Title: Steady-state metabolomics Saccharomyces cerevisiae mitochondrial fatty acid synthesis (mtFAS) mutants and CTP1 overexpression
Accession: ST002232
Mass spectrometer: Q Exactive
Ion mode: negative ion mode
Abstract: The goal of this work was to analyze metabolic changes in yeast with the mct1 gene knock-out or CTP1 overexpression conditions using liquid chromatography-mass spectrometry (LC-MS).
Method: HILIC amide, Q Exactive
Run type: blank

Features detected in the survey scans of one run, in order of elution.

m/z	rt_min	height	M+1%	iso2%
134.040	1.14	9.3e5	-	-
276.100	1.15	2.6e6	-	-
253.084	1.15	2.4e6	-	-
154.041	1.15	1.9e6	-	-
211.099	1.15	1.4e6	-	-
319.142	1.15	1.2e6	-	-
285.110	1.15	1.0e6	-	-
310.142	1.15	9.7e5	-	-
273.110	1.15	9.6e5	-	-
130.046	1.16	3.0e6	-	-
132.021	1.16	2.8e6	-	-
91.033	1.16	2.0e6	-	-
103.018	1.16	1.3e6	-	-
90.013	1.16	1.2e6	-	-
82.030	1.17	5.6e6	-	-
82.041	1.17	5.5e6	-	-
81.046	1.17	3.8e6	-	-
281.248	1.18	1.2e6	-	-
303.111	1.18	1.4e6	-	-
252.100	1.19	6.7e6	-	-
159.031	1.19	5.5e6	-	-
141.021	1.19	4.4e6	-	-
135.895	1.19	3.8e6	-	-
243.100	1.19	3.2e6	-	-
238.085	1.19	2.8e6	-	-
305.127	1.19	2.5e6	-	-
118.005	1.19	2.5e6	-	-
257.116	1.19	2.4e6	-	-
291.111	1.19	2.1e6	-	-
279.111	1.19	2.1e6	-	-
293.127	1.19	2.0e6	-	-
121.028	1.19	1.9e6	-	-
145.016	1.19	1.8e6	-	-
124.015	1.19	1.8e6	-	-
209.083	1.19	1.6e6	-	-
184.071	1.19	1.5e6	-	-
238.092	1.19	1.3e6	-	-
161.914	1.19	1.1e6	-	-
302.116	1.19	9.6e5	-	-
148.063	1.21	2.1e6	-	-
117.929	1.21	1.7e6	-	-
183.042	1.21	1.2e6	-	-
110.036	1.22	6.0e6	-	-
107.038	1.22	5.6e6	-	-
130.045	1.22	5.3e6	-	-
135.945	1.22	3.7e6	-	-
120.061	1.22	3.0e6	-	-
103.031	1.22	2.2e6	-	-
121.056	1.22	2.0e6	-	-
98.036	1.22	1.4e6	-	-
137.060	1.22	1.3e6	-	-
135.044	1.22	1.2e6	-	-
121.005	1.22	1.2e6	-	-
107.062	1.22	1.2e6	-	-
80.002	1.22	1.1e6	-	-
162.042	1.22	1.0e6	-	-
127.052	1.22	1.0e6	-	-
140.047	1.22	9.8e5	-	-
81.046	1.23	5.0e6	-	-
97.041	1.23	3.3e6	-	-
95.062	1.23	1.7e6	-	-
114.020	1.23	1.0e6	-	-
96.046	1.23	9.4e5	-	-
118.005	1.24	4.1e6	-	-
121.028	1.24	3.8e6	-	-
145.060	1.24	2.2e6	-	-
120.044	1.24	2.0e6	-	-
186.086	1.24	1.5e6	-	-
163.051	1.24	1.4e6	-	-
174.050	1.24	1.4e6	-	-
101.000	1.24	1.3e6	-	-
122.040	1.24	1.1e6	-	-
248.069	1.24	1.1e6	-	-
90.035	1.24	1.0e6	-	-
228.089	1.24	6.1e6	-	-
108.057	1.24	6.0e6	-	-
181.052	1.24	6.0e6	-	-
132.021	1.24	4.3e6	-	-
249.089	1.24	4.1e6	-	-
201.089	1.24	4.0e6	-	-
255.100	1.24	3.8e6	-	-
212.058	1.24	3.5e6	-	-
145.016	1.24	3.3e6	-	-
240.089	1.24	3.2e6	-	-
250.084	1.24	3.0e6	-	-
197.058	1.24	2.9e6	-	-
267.100	1.24	2.9e6	-	-
77.014	1.24	2.5e6	-	-
199.082	1.24	2.4e6	-	-
317.126	1.24	2.4e6	-	-
282.111	1.24	2.4e6	-	-
167.036	1.24	2.3e6	-	-
303.111	1.24	2.3e6	-	-
173.066	1.24	2.3e6	-	-
93.046	1.24	2.3e6	-	-
94.030	1.24	2.3e6	-	-
140.026	1.24	2.2e6	-	-
194.047	1.24	1.8e6	-	-
306.111	1.24	1.8e6	-	-
211.082	1.24	1.7e6	-	-
